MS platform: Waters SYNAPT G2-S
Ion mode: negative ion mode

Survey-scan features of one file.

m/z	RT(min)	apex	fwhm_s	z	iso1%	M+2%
408.130	7.36	3.4e3	5	-	-	-
228.048	7.36	3.4e3	5	-	-	-
213.092	7.36	3.3e3	4	-	-	-
329.161	7.38	2.4e4	6	-	-	-
130.086	7.38	2.3e4	4	-	-	-
457.183	7.38	2.2e4	4	-	-	-
332.082	7.38	2.0e4	4	-	-	-
443.193	7.38	1.7e4	60	-	-	-
344.031	7.38	1.6e4	6	-	-	-
159.066	7.38	1.5e4	4	-	-	-
364.017	7.38	1.3e4	6	-	-	-
378.143	7.38	1.3e4	5	-	-	-
291.037	7.38	9.0e3	4	-	-	-
336.156	7.38	7.9e3	8	-	-	-
246.992	7.38	7.2e3	12	-	-	-
452.117	7.38	7.0e3	10	-	-	-
301.177	7.38	6.7e3	4	-	-	-
523.147	7.38	6.2e3	8	-	-	-
523.182	7.38	6.0e3	19	-	-	-
252.089	7.38	5.5e3	8	-	-	-
349.166	7.38	4.9e3	20	-	-	-
468.193	7.38	4.8e3	7	-	-	-
481.171	7.38	4.7e3	19	-	-	-
401.144	7.38	4.4e3	37	-	-	-
409.096	7.38	4.2e3	8	-	-	-
327.145	7.38	4.1e3	7	-	-	-
510.243	7.38	4.1e3	16	-	-	-
330.068	7.38	3.9e3	4	-	-	-
509.169	7.38	3.6e3	6	-	-	-
519.115	7.38	3.5e3	8	-	-	-
346.061	7.39	3.1e4	4	-	-	-
357.119	7.39	2.0e4	7	-	-	-
271.028	7.39	1.7e4	6	-	-	-
294.099	7.39	1.1e4	6	-	-	-
263.113	7.39	8.3e3	6	-	-	-
353.082	7.39	7.6e3	7	-	-	-
221.048	7.39	7.0e3	7	-	-	-
427.071	7.39	6.3e3	7	-	-	-
459.187	7.39	5.6e3	33	-	-	-
487.151	7.39	5.4e3	9	-	-	-
269.012	7.39	4.7e3	20	-	-	-
403.108	7.39	4.5e3	4	-	-	-
199.097	7.39	4.3e3	15	-	-	-
416.100	7.39	4.3e3	5	-	-	-
354.066	7.39	4.2e3	4	-	-	-
553.231	7.39	3.9e3	4	-	-	-
513.235	7.39	3.1e3	16	-	-	-
493.141	7.41	1.8e4	6	-	-	-
117.070	7.41	8.0e3	5	-	-	-
409.059	7.41	6.6e3	8	-	-	-
357.065	7.41	6.1e3	8	-	-	-
276.091	7.41	5.7e3	7	-	-	-
607.073	7.41	5.1e3	6	-	-	-
399.040	7.41	4.5e3	10	-	-	-
313.110	7.41	3.7e3	9	-	-	-
410.107	7.41	3.5e3	5	-	-	-
467.031	7.43	1.3e4	6	-	-	-
421.126	7.43	1.3e4	6	-	-	-
365.071	7.43	1.3e4	6	-	-	-
421.183	7.43	1.2e4	6	-	-	-
378.033	7.43	8.1e3	5	-	-	-
469.133	7.43	7.3e3	6	-	-	-
609.146	7.43	5.6e3	6	-	-	-
299.092	7.43	5.4e3	5	-	-	-
494.173	7.43	4.4e3	9	-	-	-
277.075	7.43	4.2e3	6	-	-	-
573.036	7.46	2.1e4	8	1	24	-
491.043	7.46	1.9e4	8	1	24	-
545.216	7.46	1.8e4	5	-	-	-
951.147	7.46	1.6e4	6	1	45	-
283.097	7.46	1.5e4	8	1	22	-
945.140	7.46	1.3e4	5	-	-	-
723.180	7.46	1.2e4	5	-	-	-
592.172	7.46	1.2e4	7	-	-	-
250.969	7.46	1.1e4	5	-	-	-
169.086	7.46	9.4e3	7	-	-	-
454.117	7.46	8.6e3	6	-	-	-
324.057	7.46	8.6e3	6	-	-	-
233.085	7.46	8.4e3	18	-	-	-
595.020	7.46	8.3e3	9	-	-	-
267.066	7.46	7.5e3	7	-	-	-
126.091	7.46	7.5e3	6	-	-	-
499.255	7.46	7.4e3	10	-	-	-
268.073	7.46	6.4e3	6	-	-	-
265.118	7.46	6.3e3	7	-	-	-
967.122	7.46	4.9e3	5	-	-	-
973.130	7.46	4.7e3	5	-	-	-
296.132	7.46	3.8e3	5	-	-	-
314.114	7.46	3.5e3	10	-	-	-
571.112	7.46	3.1e3	15	-	-	-
228.033	7.47	3.1e4	5	-	-	-
355.103	7.47	2.5e4	5	-	-	-
194.081	7.47	2.5e4	4	-	-	-
363.181	7.47	2.4e4	8	1	25	-
423.092	7.47	2.4e4	6	-	-	-
251.059	7.47	2.2e4	7	-	-	-
695.184	7.47	2.1e4	6	-	-	-
361.165	7.47	1.8e4	6	-	-	-
295.039	7.47	1.7e4	7	-	-	-
263.059	7.47	1.5e4	6	-	-	-
469.085	7.47	1.4e4	12	-	-	-
537.164	7.47	1.2e4	7	-	-	-
769.141	7.47	1.1e4	5	-	-	-
204.069	7.47	1.1e4	8	-	-	-
215.091	7.47	1.0e4	10	-	-	-
404.139	7.47	8.2e3	9	-	-	-
308.117	7.47	6.5e3	7	-	-	-
241.107	7.47	6.4e3	10	-	-	-
703.284	7.47	5.8e3	9	-	-	-
344.126	7.47	5.8e3	5	-	-	-
318.995	7.47	5.2e3	5	-	-	-
406.153	7.47	5.1e3	5	-	-	-
209.045	7.47	4.9e3	4	-	-	-
383.207	7.47	4.5e3	40	-	-	-
411.165	7.47	3.6e3	14	-	-	-
333.119	7.47	3.2e3	11	-	-	-
524.172	7.49	2.8e4	4	-	-	-
559.196	7.49	2.3e4	5	-	-	-
416.193	7.49	2.1e4	9	1	25	-
282.134	7.49	2.0e4	4	-	-	-
334.093	7.49	1.8e4	5	-	-	-
429.213	7.49	1.8e4	40	-	-	-
710.305	7.49	1.7e4	4	1	38	-
425.156	7.49	1.6e4	7	-	-	-
378.175	7.49	1.3e4	4	-	-	-
778.162	7.49	1.3e4	9	1	41	-
317.175	7.49	1.2e4	4	-	-	-
696.326	7.49	1.1e4	3	-	-	-
419.135	7.49	9.5e3	6	-	-	-
561.194	7.49	9.3e3	4	-	-	-
525.153	7.49	9.0e3	4	-	-	-
563.141	7.49	8.8e3	5	-	-	-
451.071	7.49	8.8e3	5	-	-	-
443.119	7.49	7.9e3	4	-	-	-
346.133	7.49	7.4e3	6	-	-	-
369.119	7.49	7.3e3	17	-	-	-
333.154	7.49	7.3e3	8	-	-	-
326.172	7.49	6.7e3	4	-	-	-
377.160	7.49	6.1e3	5	-	-	-
243.123	7.49	6.0e3	13	-	-	-
237.043	7.49	5.4e3	8	-	-	-
405.141	7.49	5.1e3	6	-	-	-
452.076	7.49	4.7e3	4	-	-	-
298.041	7.49	4.2e3	4	-	-	-
389.093	7.49	4.0e3	4	-	-	-
276.984	7.49	3.9e3	5	-	-	-
317.033	7.49	3.4e3	6	-	-	-
312.019	7.49	3.1e3	8	-	-	-
341.124	7.51	2.7e4	5	-	-	-
363.129	7.51	2.5e4	6	1	25	-
665.173	7.51	2.4e4	6	1	29	20
240.123	7.51	2.3e4	5	-	-	-
225.076	7.51	2.1e4	5	-	-	-
173.081	7.51	2.0e4	4	-	-	-
621.191	7.51	1.9e4	6	1	28	-
709.200	7.51	1.8e4	4	1	40	-
367.212	7.51	1.7e4	6	-	-	-
597.093	7.51	1.3e4	6	-	-	-
501.057	7.51	1.1e4	8	-	-	-
297.115	7.51	1.0e4	11	-	-	-
655.262	7.51	1.0e4	4	-	-	-
433.116	7.51	7.6e3	6	-	-	-
527.103	7.51	7.2e3	4	-	-	-
201.112	7.51	4.6e3	29	-	-	-
476.164	7.51	3.9e3	6	-	-	-
239.001	7.51	3.9e3	8	-	-	-
687.155	7.51	3.6e3	4	-	-	-
239.059	7.52	2.6e4	5	-	-	-
675.268	7.52	1.8e4	5	-	-	-
1031.397	7.52	1.8e4	4	-	-	-
643.171	7.52	1.5e4	4	-	-	-
374.181	7.52	1.0e4	7	-	-	-
358.097	7.52	8.8e3	6	-	-	-
353.070	7.52	8.1e3	5	-	-	-
258.080	7.52	7.2e3	4	-	-	-
421.171	7.52	7.1e3	4	-	-	-
425.106	7.52	6.8e3	9	-	-	-
306.994	7.52	6.7e3	6	-	-	-
202.050	7.52	6.4e3	12	-	-	-
357.100	7.52	5.2e3	6	-	-	-
360.111	7.52	4.8e3	10	-	-	-
329.118	7.52	4.4e3	6	-	-	-
479.192	7.52	3.4e3	10	-	-	-
489.141	7.54	3.1e4	6	1	26	-
733.167	7.54	2.5e4	4	1	46	18
309.055	7.54	2.3e4	6	-	-	-
292.122	7.54	1.8e4	7	-	-	-
367.049	7.54	1.7e4	6	-	-	-
379.103	7.54	1.4e4	4	-	-	-
340.187	7.54	1.1e4	4	-	-	-
755.151	7.54	1.0e4	4	-	-	-
205.050	7.54	9.7e3	7	-	-	-
324.018	7.54	9.2e3	4	-	-	-
765.316	7.54	6.5e3	4	-	-	-
667.262	7.54	5.4e3	10	-	-	-
411.075	7.54	4.0e3	15	-	-	-
791.430	7.56	3.1e4	4	2	79	-
171.102	7.56	2.9e4	6	-	-	-
343.139	7.56	2.6e4	10	1	17	-
345.155	7.56	2.0e4	9	1	23	-
